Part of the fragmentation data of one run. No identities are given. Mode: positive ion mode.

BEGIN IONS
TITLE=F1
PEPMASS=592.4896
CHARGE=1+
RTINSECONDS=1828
265.149 4
298.273 100
299.269 6
321.169 18
536.451 3
574.515 45
575.414 9
END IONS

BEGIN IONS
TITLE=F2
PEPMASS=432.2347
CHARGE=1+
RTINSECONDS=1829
90.886 3
98.983 24
106.856 3
182.987 4
221.251 4
249.065 4
295.979 4
299.310 7
311.292 28
312.295 100
313.299 21
362.224 3
END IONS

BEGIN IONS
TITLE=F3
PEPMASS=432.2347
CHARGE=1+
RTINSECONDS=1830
165.035 3
209.095 5
219.199 3
274.186 2
291.317 2
298.311 3
299.357 10
305.166 7
306.244 7
311.243 34
312.277 100
313.297 24
319.106 4
320.306 3
320.985 23
321.878 4
322.921 15
326.219 3
343.052 3
344.096 8
345.236 4
359.295 3
361.332 3
362.309 3
363.153 5
372.339 2
375.207 10
376.269 21
377.254 2
385.313 3
396.393 3
397.313 7
404.357 3
413.424 17
414.360 37
415.265 90
END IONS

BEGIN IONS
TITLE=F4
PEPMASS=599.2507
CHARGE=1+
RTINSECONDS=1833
203.089 3
225.146 31
269.130 7
313.211 89
339.935 18
525.263 2
543.390 10
580.571 5
581.557 21
582.218 100
END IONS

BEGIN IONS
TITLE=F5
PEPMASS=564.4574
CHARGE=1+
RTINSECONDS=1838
221.057 2
265.102 10
270.250 100
316.285 4
321.179 4
508.415 40
528.355 13
546.472 24
547.395 3
END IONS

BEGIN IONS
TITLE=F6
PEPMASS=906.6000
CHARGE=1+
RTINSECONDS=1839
184.180 7
266.931 6
283.034 13
307.248 9
361.312 6
499.336 7
521.278 6
553.385 9
591.374 10
599.530 7
605.439 16
609.378 6
622.286 12
624.556 13
635.482 9
645.464 9
646.520 60
650.589 6
656.621 7
665.533 8
720.641 6
721.492 10
722.416 6
765.686 10
769.671 6
790.551 6
815.545 7
819.697 6
833.517 15
846.652 6
847.692 11
870.739 13
871.794 14
877.815 11
888.666 100
889.627 44
END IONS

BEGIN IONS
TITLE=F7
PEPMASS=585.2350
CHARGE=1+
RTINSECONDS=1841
211.117 16
269.242 4
297.208 5
298.275 7
325.231 2
339.976 12
473.254 4
528.309 3
529.323 40
566.584 7
568.068 100
568.699 3
END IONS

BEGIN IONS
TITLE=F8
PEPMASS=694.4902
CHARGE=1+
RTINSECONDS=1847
128.934 3
167.038 2
184.072 100
185.075 12
185.102 2
185.150 3
186.078 3
195.922 2
199.166 3
251.077 3
262.248 4
265.263 3
309.270 3
382.387 3
433.206 2
492.983 2
495.261 12
551.323 16
607.390 7
END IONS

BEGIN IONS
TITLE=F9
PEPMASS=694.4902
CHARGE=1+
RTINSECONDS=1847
184.019 17
185.051 3
301.298 3
319.270 6
337.244 17
355.378 4
514.514 9
532.553 4
560.464 2
582.318 4
607.408 100
620.506 4
637.416 3
638.395 32
648.622 3
659.569 4
676.469 27
677.472 9
END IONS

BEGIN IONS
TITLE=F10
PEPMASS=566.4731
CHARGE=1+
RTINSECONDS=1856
270.217 2
271.240 1
272.278 1
295.113 3
298.270 28
299.279 1
312.338 1
316.285 5
356.211 1
440.435 1
506.378 1
509.422 1
510.379 3
511.322 1
528.373 1
530.452 1
548.469 27
549.451 5
566.479 100
END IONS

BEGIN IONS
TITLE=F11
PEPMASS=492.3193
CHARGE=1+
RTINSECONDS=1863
184.027 3
210.129 3
226.228 3
236.206 3
264.220 5
270.295 8
286.223 11
288.316 11
310.227 2
316.354 4
418.321 3
419.251 4
435.158 10
436.240 38
437.247 4
456.387 3
473.440 12
474.422 33
475.301 100
483.770 4
END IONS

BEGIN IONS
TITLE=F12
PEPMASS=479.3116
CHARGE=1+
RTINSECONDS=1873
92.080 4
109.965 4
170.119 4
179.138 3
197.128 4
211.109 6
242.280 3
243.122 4
286.768 4
325.913 4
349.178 21
367.105 81
367.187 100
368.107 5
385.423 4
407.835 4
423.168 29
423.252 13
457.802 4
479.311 100
END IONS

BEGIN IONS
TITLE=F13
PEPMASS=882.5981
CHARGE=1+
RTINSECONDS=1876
145.960 7
149.901 6
153.089 6
184.072 100
205.887 6
221.829 6
276.994 6
283.017 37
284.017 7
286.983 7
328.013 7
389.193 7
645.640 7
661.316 7
795.481 12
810.846 7
817.736 5
END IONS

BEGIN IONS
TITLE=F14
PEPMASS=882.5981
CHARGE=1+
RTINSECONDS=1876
184.096 10
282.960 26
527.472 4
558.621 4
600.522 7
601.522 5
605.664 5
621.641 16
622.580 100
623.508 20
627.568 7
664.527 4
683.552 15
687.561 4
695.460 4
697.535 5
701.681 5
723.473 4
724.539 8
742.625 5
753.059 4
778.764 6
779.658 4
781.998 4
795.461 35
796.504 9
808.726 4
823.030 7
823.708 12
826.523 5
836.698 4
846.420 6
847.534 9
854.665 4
864.563 73
865.556 9
END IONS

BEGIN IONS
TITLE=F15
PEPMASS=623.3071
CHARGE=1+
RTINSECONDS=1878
249.179 2
267.211 42
321.986 19
511.258 10
566.656 3
567.346 100
568.074 3
606.193 77
END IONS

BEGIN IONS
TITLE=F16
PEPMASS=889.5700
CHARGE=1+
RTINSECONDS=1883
184.102 2
282.994 20
283.982 4
285.082 4
286.034 2
341.379 2
345.308 4
407.365 3
505.249 39
569.561 2
604.606 3
605.560 3
606.680 5
607.559 9
627.711 11
628.599 17
629.575 100
704.695 5
774.552 4
802.657 4
845.699 3
854.055 5
860.098 3
860.860 3
871.602 21
872.433 14
END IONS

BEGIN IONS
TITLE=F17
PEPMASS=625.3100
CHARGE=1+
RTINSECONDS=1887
171.160 2
203.143 2
249.221 2
251.140 2
267.224 29
268.233 11
269.236 17
313.174 3
321.993 6
323.021 5
324.006 15
339.273 61
341.293 27
512.307 3
513.293 5
515.383 3
517.515 3
533.450 4
567.430 3
568.359 28
569.352 48
578.543 4
579.604 3
591.508 2
606.779 5
607.548 25
608.307 100
END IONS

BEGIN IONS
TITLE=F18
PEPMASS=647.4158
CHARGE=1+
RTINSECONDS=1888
183.974 6
233.096 3
379.270 4
423.124 8
424.175 3
479.214 35
480.243 12
535.295 52
536.334 16
591.356 100
592.349 12
628.568 3
629.546 14
630.482 5
END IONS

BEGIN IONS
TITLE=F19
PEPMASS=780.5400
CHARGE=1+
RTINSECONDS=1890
184.036 100
185.047 20
186.107 7
389.347 2
420.346 5
509.566 5
537.281 6
578.476 2
593.418 10
595.611 2
620.506 2
621.462 11
622.472 11
638.533 5
639.573 14
649.525 2
650.469 8
666.509 5
721.539 3
734.559 5
745.635 4
746.722 2
762.602 21
763.540 5
END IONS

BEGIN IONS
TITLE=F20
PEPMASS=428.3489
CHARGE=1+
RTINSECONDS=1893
185.110 2
243.029 12
270.317 6
288.252 34
298.037 9
299.059 75
309.262 4
311.267 11
316.257 4
318.867 9
341.007 11
352.775 3
353.683 6
355.040 100
355.812 2
372.227 5
392.294 2
409.228 3
410.397 29
411.301 20
END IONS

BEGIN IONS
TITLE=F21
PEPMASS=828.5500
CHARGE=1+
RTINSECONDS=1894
184.017 55
508.437 2
627.598 6
628.604 12
629.572 100
630.496 2
643.596 22
687.499 3
726.538 3
727.642 2
809.557 3
810.622 20
END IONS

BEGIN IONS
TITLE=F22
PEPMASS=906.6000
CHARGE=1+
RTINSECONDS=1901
283.068 7
283.981 5
301.040 5
387.228 5
453.496 8
509.437 6
561.589 9
607.647 9
616.446 8
629.578 9
632.910 17
645.602 8
646.646 56
647.534 5
648.690 6
668.453 10
676.693 6
684.040 14
693.805 5
707.632 14
710.607 5
786.859 8
816.578 6
819.709 14
821.776 10
834.752 10
850.658 6
852.840 8
863.079 8
870.704 5
871.756 14
877.617 12
884.873 6
888.746 100
889.708 33
895.532 8
END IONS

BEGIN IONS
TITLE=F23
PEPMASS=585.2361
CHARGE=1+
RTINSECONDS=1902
211.129 9
340.078 7
341.348 3
473.237 10
528.695 5
529.342 100
566.528 3
568.068 45
END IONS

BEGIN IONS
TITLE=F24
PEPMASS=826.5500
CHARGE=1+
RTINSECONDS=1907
91.053 2
95.085 5
102.054 7
105.069 2
109.100 3
119.084 3
120.965 5
124.036 5
131.084 2
133.100 3
147.115 2
184.072 100
185.075 3
203.177 4
207.997 3
222.012 27
341.302 30
605.545 8
627.529 21
END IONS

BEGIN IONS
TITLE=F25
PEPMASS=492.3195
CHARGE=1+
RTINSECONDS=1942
252.202 2
254.232 3
280.279 3
286.221 3
435.278 2
436.238 9
437.204 5
474.481 100
475.300 31
END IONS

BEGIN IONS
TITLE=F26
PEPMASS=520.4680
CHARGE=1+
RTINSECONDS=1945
233.145 8
264.221 7
265.217 5
270.230 7
288.247 100
464.320 5
502.472 11
503.348 4
END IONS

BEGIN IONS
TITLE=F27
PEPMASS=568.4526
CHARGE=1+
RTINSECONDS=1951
297.114 6
298.276 100
299.245 4
316.317 2
511.271 2
512.273 16
550.440 7
568.451 56
END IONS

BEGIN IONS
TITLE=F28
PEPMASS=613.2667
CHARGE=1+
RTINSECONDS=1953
239.192 39
339.993 14
596.177 100
END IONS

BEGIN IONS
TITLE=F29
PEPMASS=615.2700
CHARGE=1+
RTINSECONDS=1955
239.195 26
240.187 9
241.209 8
340.016 4
341.147 7
342.072 11
596.668 2
598.156 100
END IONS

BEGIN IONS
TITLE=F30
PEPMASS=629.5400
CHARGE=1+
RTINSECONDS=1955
145.001 2
163.073 2
173.098 2
175.075 2
201.086 3
203.126 2
267.215 5
269.180 3
270.226 3
271.198 8
289.219 7
327.235 4
341.284 100
342.264 45
343.270 23
344.201 2
345.257 24
555.547 3
573.402 5
611.476 5
END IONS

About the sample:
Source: Homo sapiens
MS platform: LTQ Orbitrap Velos
Preparation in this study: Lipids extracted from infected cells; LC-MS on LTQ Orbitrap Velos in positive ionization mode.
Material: cells
Time: 24 h post-infection
Method: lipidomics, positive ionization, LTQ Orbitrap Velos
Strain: 2B4
Dose: MOI 5
Treatment: icSARS-CoV infection
Data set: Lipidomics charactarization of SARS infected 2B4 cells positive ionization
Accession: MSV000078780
